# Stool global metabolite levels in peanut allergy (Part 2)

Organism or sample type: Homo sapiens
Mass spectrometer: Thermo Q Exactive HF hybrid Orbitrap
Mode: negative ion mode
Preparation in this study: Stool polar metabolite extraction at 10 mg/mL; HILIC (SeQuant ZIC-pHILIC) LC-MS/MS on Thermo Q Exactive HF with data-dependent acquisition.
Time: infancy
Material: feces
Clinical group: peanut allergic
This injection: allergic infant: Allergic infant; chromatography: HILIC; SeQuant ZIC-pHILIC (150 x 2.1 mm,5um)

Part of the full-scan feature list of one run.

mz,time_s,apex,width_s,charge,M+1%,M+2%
311.666,221,1.4e5,21,-,-,-
173.990,221,1.2e5,7,-,-,-
270.140,221,1.1e5,18,-,-,-
137.024,221,1.1e5,9,-,-,-
305.150,221,4.2e4,11,-,-,-
180.066,223,3.0e5,16,-,-,-
283.657,223,2.7e5,18,-,-,-
196.043,223,2.5e5,13,-,-,-
467.337,223,1.8e5,27,-,-,-
304.123,223,1.7e5,21,-,-,-
364.160,223,1.4e5,7,-,-,-
116.071,223,1.3e5,21,-,-,-
293.151,223,1.2e5,14,-,-,-
335.649,223,1.0e5,19,-,-,-
624.339,223,9.5e4,8,-,-,-
182.081,223,9.5e4,13,-,-,-
144.975,225,3.0e5,10,-,-,-
167.061,225,2.0e5,14,-,-,-
338.108,225,1.4e5,17,-,-,-
133.077,225,1.3e5,24,-,-,-
244.113,225,1.2e5,27,-,-,-
160.043,227,1.3e5,12,-,-,-
151.039,227,1.2e5,20,-,-,-
90.970,227,9.4e4,13,-,-,-
88.039,227,8.3e4,10,-,-,-
213.055,228,1.1e5,11,-,-,-
119.049,229,2.9e5,12,-,-,-
127.076,229,1.3e5,10,-,-,-
150.034,229,1.0e5,12,-,-,-
171.153,229,9.5e4,20,-,-,-
129.102,229,9.4e4,7,-,-,-
114.935,229,7.1e4,8,-,-,-
220.064,231,1.6e5,19,-,-,-
220.178,231,9.2e4,33,-,-,-
96.969,231,7.9e4,11,-,-,-
103.998,231,6.8e4,10,-,-,-
143.107,232,2.1e5,56,-,-,-
160.043,232,1.8e5,22,-,-,-
122.032,232,1.7e5,14,-,-,-
453.322,232,1.4e5,39,-,-,-
213.077,232,1.1e5,20,-,-,-
183.066,232,9.4e4,15,-,-,-
340.108,232,8.5e4,7,-,-,-
393.124,232,7.9e4,9,-,-,-
137.060,232,6.5e4,13,-,-,-
148.048,232,6.4e4,8,-,-,-
121.005,232,6.3e4,6,-,-,-
187.061,232,6.3e4,15,-,-,-
157.086,232,6.2e4,26,-,-,-
91.038,232,6.1e4,13,-,-,-
174.055,232,6.0e4,9,-,-,-
165.132,232,4.7e4,19,-,-,-
166.018,233,2.8e5,7,-,-,-
165.941,233,2.6e5,5,-,-,-
134.006,233,2.1e5,22,-,-,-
85.065,233,1.9e5,15,-,-,-
127.050,233,1.3e5,6,-,-,-
102.063,233,1.1e5,9,-,-,-
186.113,233,1.1e5,41,-,-,-
364.125,233,1.0e5,54,-,-,-
92.020,233,1.0e5,8,-,-,-
321.146,233,8.9e4,17,-,-,-
234.169,233,7.1e4,17,-,-,-
172.110,233,6.3e4,10,-,-,-
343.198,233,6.1e4,8,-,-,-
87.007,233,6.1e4,11,-,-,-
229.050,233,5.7e4,20,-,-,-
483.333,233,5.5e4,14,-,-,-
232.082,235,2.1e5,42,-,-,-
164.021,235,1.7e5,13,-,-,-
244.118,235,1.2e5,13,-,-,-
192.066,235,1.1e5,19,-,-,-
228.143,235,7.1e4,16,-,-,-
147.011,235,5.9e4,17,-,-,-
119.049,236,2.1e5,13,-,-,-
130.087,236,1.6e5,14,1,14,-
145.050,236,9.5e4,8,-,-,-
151.040,236,8.4e4,26,-,-,-
262.060,236,7.9e4,17,-,-,-
111.019,238,6.3e4,34,-,-,-
169.970,238,5.2e4,7,-,-,-
267.658,238,4.8e4,11,-,-,-
249.098,239,2.3e5,36,-,-,-
150.055,239,2.3e5,15,-,-,-
213.043,239,1.9e5,25,-,-,-
261.564,239,1.9e5,21,-,-,-
127.051,239,1.2e5,8,-,-,-
488.240,239,1.0e5,38,-,-,-
229.582,239,9.6e4,6,-,-,-
122.967,239,6.8e4,11,-,-,-
133.077,239,6.5e4,11,-,-,-
172.061,239,6.2e4,17,-,-,-
74.990,239,6.2e4,14,-,-,-
286.177,239,5.8e4,34,-,-,-
232.064,239,5.0e4,20,-,-,-
176.071,239,5.0e4,14,-,-,-
107.878,239,5.0e4,11,-,-,-
429.262,239,4.3e4,18,-,-,-
300.353,240,7.5e4,15,-,-,-
175.060,240,6.9e4,18,-,-,-
